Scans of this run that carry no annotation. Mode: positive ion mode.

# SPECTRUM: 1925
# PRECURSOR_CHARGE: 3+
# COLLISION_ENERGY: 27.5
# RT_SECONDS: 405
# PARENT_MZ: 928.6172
mz,INTENSITY
2639.715,6
1024.432,5
676.446,5
622.215,5
562.891,4
510.207,5
327.205,4
310.283,16
309.279,100
283.176,5

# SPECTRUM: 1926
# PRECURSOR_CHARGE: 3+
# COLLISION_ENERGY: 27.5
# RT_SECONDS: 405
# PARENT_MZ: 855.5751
mz,INTENSITY
1913.784,12
813.145,12
476.360,8
462.207,8
310.284,19
309.279,100
283.021,24
185.078,9
184.074,39
177.113,8

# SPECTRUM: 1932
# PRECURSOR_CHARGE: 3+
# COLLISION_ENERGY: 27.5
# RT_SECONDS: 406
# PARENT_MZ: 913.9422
mz,INTENSITY
2087.595,7
1170.928,7
1000.266,7
644.692,6
409.323,4
401.390,6
395.330,5
310.283,12
309.280,100

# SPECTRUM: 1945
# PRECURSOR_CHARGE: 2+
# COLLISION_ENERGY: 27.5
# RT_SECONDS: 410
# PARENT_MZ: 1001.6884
mz,INTENSITY
1438.111,22
1294.865,22
534.108,20
436.012,15
404.271,16
315.346,15
309.278,100
307.265,35
295.581,15
222.389,13

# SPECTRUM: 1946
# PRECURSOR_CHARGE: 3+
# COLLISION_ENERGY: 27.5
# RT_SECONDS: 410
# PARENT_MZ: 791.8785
mz,INTENSITY
2103.438,7
1820.647,7
1558.586,6
822.328,5
732.127,7
728.746,6
310.283,18
309.279,100
184.074,12
177.112,6

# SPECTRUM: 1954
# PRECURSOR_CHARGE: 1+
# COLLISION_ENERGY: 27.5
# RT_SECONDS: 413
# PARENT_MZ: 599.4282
mz,INTENSITY
599.429,100
564.965,8
124.023,6
91.953,25
75.898,7

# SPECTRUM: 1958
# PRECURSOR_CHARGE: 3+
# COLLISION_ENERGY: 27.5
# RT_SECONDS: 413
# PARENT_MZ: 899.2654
mz,INTENSITY
2598.296,11
827.161,9
793.034,9
763.054,10
716.620,9
665.117,8
633.796,10
499.318,10
310.282,21
309.280,100

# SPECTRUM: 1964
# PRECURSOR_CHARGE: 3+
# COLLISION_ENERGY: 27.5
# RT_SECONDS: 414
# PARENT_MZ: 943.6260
mz,INTENSITY
1698.245,31
646.823,22
449.143,23
309.279,100
256.021,19

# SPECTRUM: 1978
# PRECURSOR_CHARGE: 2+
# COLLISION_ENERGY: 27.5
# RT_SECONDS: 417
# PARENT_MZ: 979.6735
mz,INTENSITY
580.248,14
481.040,13
459.156,12
406.165,12
310.285,17
309.281,100
307.264,31
294.400,12
207.496,12
189.070,11

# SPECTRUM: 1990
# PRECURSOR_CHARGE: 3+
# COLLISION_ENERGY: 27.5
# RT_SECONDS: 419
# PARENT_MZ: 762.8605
mz,INTENSITY
1715.669,6
707.907,5
621.493,6
481.232,15
343.459,4
323.704,4
310.282,10
309.279,100
184.073,11
177.112,7

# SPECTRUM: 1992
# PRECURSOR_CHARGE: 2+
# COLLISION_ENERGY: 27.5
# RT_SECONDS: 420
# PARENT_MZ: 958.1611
mz,INTENSITY
1913.154,20
963.173,17
953.825,20
622.053,17
512.663,16
479.287,16
458.122,15
309.280,100
307.264,44
133.086,21

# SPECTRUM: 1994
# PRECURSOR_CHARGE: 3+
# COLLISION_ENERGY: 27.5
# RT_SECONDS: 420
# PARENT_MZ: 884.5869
mz,INTENSITY
1410.382,21
894.037,21
826.540,44
802.539,51
767.468,24
743.467,30
643.474,62
619.476,49
614.408,21
309.279,100

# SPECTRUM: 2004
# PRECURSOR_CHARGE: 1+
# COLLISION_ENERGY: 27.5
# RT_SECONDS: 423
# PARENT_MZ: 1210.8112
mz,INTENSITY
785.459,2
471.238,3
415.178,5
259.198,3
259.170,100
259.141,2
219.175,2
217.161,3
203.107,6
91.953,7

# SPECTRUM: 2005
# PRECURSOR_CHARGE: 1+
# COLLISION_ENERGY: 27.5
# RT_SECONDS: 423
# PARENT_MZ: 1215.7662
mz,INTENSITY
1215.772,100
1112.751,4
937.574,6
593.140,4
482.795,3
419.802,3
135.086,5
91.954,10
91.948,6

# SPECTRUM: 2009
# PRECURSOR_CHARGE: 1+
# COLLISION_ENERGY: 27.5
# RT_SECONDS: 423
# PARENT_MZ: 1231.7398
mz,INTENSITY
1231.751,100
1133.683,15
702.697,15
542.173,16
518.097,16
91.949,32

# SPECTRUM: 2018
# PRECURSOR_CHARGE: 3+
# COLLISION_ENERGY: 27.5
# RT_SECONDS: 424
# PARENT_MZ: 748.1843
mz,INTENSITY
2160.261,7
1731.929,6
486.682,5
460.504,4
447.612,4
310.284,22
309.279,100
283.263,4
269.005,3
184.074,59

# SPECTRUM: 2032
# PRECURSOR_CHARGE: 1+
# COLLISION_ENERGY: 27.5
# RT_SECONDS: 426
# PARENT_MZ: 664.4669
mz,INTENSITY
664.462,23
540.476,100
146.982,28
135.059,16
91.951,64

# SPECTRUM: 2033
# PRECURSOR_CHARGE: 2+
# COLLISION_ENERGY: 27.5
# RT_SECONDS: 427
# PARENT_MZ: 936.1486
mz,INTENSITY
1475.146,21
558.111,16
414.525,14
310.284,36
309.280,100
307.265,45
285.414,17
177.756,11
133.086,37
132.863,9

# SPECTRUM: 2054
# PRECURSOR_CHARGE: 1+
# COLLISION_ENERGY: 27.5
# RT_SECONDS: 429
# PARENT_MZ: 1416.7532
mz,INTENSITY
1087.687,100
928.469,17
546.649,19
460.708,18

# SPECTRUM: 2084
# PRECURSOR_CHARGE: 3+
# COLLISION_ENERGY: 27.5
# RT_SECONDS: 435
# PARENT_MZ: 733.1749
mz,INTENSITY
480.379,3
338.356,3
313.718,3
310.282,6
309.315,7
309.280,100
223.959,3
186.078,4
185.077,7
184.074,43

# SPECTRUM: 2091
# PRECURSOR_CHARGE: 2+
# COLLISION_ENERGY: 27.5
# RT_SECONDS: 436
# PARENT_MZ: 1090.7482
mz,INTENSITY
682.583,18
664.468,37
540.479,33
426.725,19
309.280,100
250.947,15
175.707,11

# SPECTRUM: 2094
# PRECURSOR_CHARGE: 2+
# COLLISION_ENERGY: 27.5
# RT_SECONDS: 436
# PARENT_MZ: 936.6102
mz,INTENSITY
1549.257,17
1484.590,15
560.068,14
346.336,10
310.282,27
309.279,100
273.810,9
167.923,8
139.838,8
133.086,40

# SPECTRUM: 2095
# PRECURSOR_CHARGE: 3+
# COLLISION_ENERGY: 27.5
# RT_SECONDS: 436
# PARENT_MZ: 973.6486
mz,INTENSITY
2148.221,48
2123.057,42
1384.270,38
1213.647,36
763.776,38
613.422,31
579.359,35
363.745,32
309.280,100
295.343,27

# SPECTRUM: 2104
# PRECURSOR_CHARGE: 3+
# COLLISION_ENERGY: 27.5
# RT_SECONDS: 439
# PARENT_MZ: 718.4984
mz,INTENSITY
1541.759,5
1218.922,6
923.046,5
789.353,5
650.425,5
310.282,10
309.280,100
300.603,4
180.153,3
177.113,5

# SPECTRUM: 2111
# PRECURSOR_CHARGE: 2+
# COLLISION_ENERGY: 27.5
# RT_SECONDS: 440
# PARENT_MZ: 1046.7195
mz,INTENSITY
1751.632,8
1342.973,7
957.750,7
954.329,6
715.857,8
310.283,15
309.280,100
232.511,5
179.268,4
177.112,6

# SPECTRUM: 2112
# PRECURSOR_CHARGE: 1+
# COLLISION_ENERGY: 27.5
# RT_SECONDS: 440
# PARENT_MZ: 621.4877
mz,INTENSITY
246.749,49
133.102,48
109.101,53
93.070,100
91.954,90
91.948,76
91.055,44
84.954,43
81.070,65
67.055,68

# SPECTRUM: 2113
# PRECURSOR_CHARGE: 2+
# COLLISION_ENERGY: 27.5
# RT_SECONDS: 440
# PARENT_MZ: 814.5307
mz,INTENSITY
1423.745,12
1320.753,12
1238.801,13
755.464,23
678.749,11
631.469,55
591.930,11
184.074,100
146.982,18
125.000,9

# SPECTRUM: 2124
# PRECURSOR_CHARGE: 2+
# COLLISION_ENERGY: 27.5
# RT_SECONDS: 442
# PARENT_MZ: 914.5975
mz,INTENSITY
1006.576,11
958.364,12
619.475,23
383.040,11
312.356,10
310.284,10
309.280,100
236.555,9
146.982,10
133.086,33

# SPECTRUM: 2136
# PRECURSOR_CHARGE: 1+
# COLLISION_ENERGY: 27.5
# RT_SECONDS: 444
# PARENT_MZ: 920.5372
mz,INTENSITY
852.552,9
793.482,21
669.488,100
647.501,6
513.237,2
146.982,38
91.952,5
89.060,3
86.097,24
81.070,3

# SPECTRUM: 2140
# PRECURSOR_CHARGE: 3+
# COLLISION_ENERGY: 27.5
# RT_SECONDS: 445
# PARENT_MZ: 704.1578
mz,INTENSITY
1028.847,2
506.154,2
485.552,2
383.990,2
310.283,4
309.279,27
186.078,3
185.078,8
184.098,2
184.074,100

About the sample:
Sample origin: Mus musculus
Acquired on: Thermo Q Exactive Orbitrap
Study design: Mice on different diets (control, high-fat diet, linoleic acid-enriched diet) were treated with dimethyl fumarate or vehicle in an EAE model of multiple sclerosis. Plasma lipidomics tests how diet changes the response to dimethyl fumarate.
Sample: treatment: vehicle; medium: control diet; material: blood plasma; diet: ctrl; chromatography: Reversed phase; Thermo Acclaim C30 (150 x 2.1mm,3um)
Data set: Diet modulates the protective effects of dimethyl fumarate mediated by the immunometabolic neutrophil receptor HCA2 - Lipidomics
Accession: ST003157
